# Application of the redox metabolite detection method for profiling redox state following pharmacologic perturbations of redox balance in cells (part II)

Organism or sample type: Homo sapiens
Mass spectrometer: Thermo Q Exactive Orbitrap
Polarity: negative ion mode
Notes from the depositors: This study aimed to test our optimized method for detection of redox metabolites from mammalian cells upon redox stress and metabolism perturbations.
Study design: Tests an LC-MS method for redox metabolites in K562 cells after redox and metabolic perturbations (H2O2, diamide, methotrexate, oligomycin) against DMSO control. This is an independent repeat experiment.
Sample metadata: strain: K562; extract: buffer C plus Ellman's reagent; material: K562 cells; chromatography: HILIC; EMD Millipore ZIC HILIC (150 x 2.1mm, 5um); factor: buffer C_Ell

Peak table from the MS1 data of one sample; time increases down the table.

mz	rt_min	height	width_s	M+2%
322.686	5.57	1.2e5	13	-
384.051	5.57	1.2e5	11	-
199.010	5.57	1.1e5	9	-
269.249	5.57	1.1e5	9	-
233.981	5.57	1.1e5	6	-
275.033	5.57	9.2e4	11	-
380.987	5.57	8.4e4	11	-
89.003	5.61	9.6e5	9	-
71.014	5.61	8.8e5	58	-
115.077	5.61	6.1e5	216	-
342.097	5.61	3.1e5	11	-
89.139	5.61	2.5e5	21	-
115.021	5.61	2.0e5	19	-
89.006	5.61	2.0e5	13	-
424.968	5.61	1.9e5	20	-
286.920	5.61	1.7e5	6	-
583.016	5.61	1.6e5	17	-
309.985	5.61	1.6e5	6	-
821.580	5.61	1.5e5	9	-
336.328	5.61	1.2e5	9	-
235.134	5.61	1.1e5	6	-
250.145	5.61	9.4e4	6	-
599.086	5.61	8.7e4	9	-
598.977	5.61	8.7e4	6	-
290.014	5.61	8.4e4	4	-
284.268	5.61	8.3e4	6	-
320.008	5.61	8.0e4	6	-
394.758	5.61	7.1e4	9	-
378.971	5.61	7.0e4	6	-
340.986	5.61	6.2e4	4	-
237.125	5.64	7.4e5	63	-
90.031	5.64	3.3e5	26	-
89.039	5.64	2.1e5	13	-
390.037	5.64	1.5e5	6	-
458.903	5.64	1.4e5	30	-
288.054	5.64	1.3e5	9	-
238.109	5.64	9.4e4	6	-
245.039	5.64	7.6e4	6	-
230.982	5.64	6.7e4	9	-
89.009	5.68	2.2e5	13	-
116.929	5.68	1.9e5	24	-
245.030	5.68	1.6e5	19	-
72.993	5.68	1.2e5	41	-
351.979	5.68	1.1e5	6	-
297.883	5.68	1.0e5	6	-
340.204	5.68	1.0e5	6	-
217.036	5.68	9.6e4	9	-
319.598	5.68	9.2e4	9	-
229.959	5.68	7.2e4	6	-
231.011	5.68	7.1e4	9	-
89.034	5.72	5.2e5	24	-
89.030	5.72	4.9e5	22	-
456.940	5.72	4.2e5	10	-
584.978	5.72	2.9e5	8	-
294.994	5.72	2.6e5	20	-
834.906	5.72	1.5e5	30	-
178.992	5.72	1.4e5	28	-
114.020	5.72	1.3e5	11	-
226.018	5.72	1.0e5	6	-
522.912	5.72	1.0e5	9	-
261.150	5.72	7.7e4	9	-
492.943	5.72	7.5e4	9	-
235.134	5.72	7.2e4	6	-
297.244	5.72	6.8e4	6	-
421.227	5.75	4.1e5	59	-
169.098	5.75	2.4e5	32	-
312.173	5.75	1.4e5	12	-
293.997	5.75	1.0e5	9	-
460.901	5.75	8.2e4	24	-
221.155	5.75	7.4e4	6	-
220.147	5.75	6.5e4	6	-
236.105	5.75	6.4e4	6	-
372.971	5.75	6.0e4	11	-
288.041	5.79	4.1e5	25	-
247.063	5.79	2.9e5	9	-
131.084	5.79	2.5e5	15	-
122.968	5.79	1.8e5	11	-
264.161	5.79	1.8e5	5	-
418.942	5.79	1.4e5	11	-
132.094	5.79	1.2e5	11	-
304.104	5.79	1.1e5	13	-
432.922	5.79	1.1e5	14	-
227.005	5.79	1.1e5	6	-
295.886	5.79	1.0e5	25	-
389.018	5.79	9.3e4	4	-
457.944	5.79	8.2e4	9	-
233.982	5.79	7.6e4	4	-
426.968	5.79	7.5e4	6	-
319.599	5.79	7.3e4	6	-
384.051	5.79	7.2e4	6	-
289.102	5.79	6.7e4	13	-
137.105	5.82	1.1e6	17	-
125.047	5.82	4.6e5	17	-
146.046	5.82	3.6e5	28	-
132.092	5.82	2.6e5	17	-
129.056	5.82	2.0e5	50	-
213.982	5.82	1.3e5	37	-
187.098	5.82	1.1e5	11	-
246.067	5.82	1.0e5	9	-
88.004	5.82	9.8e4	35	-
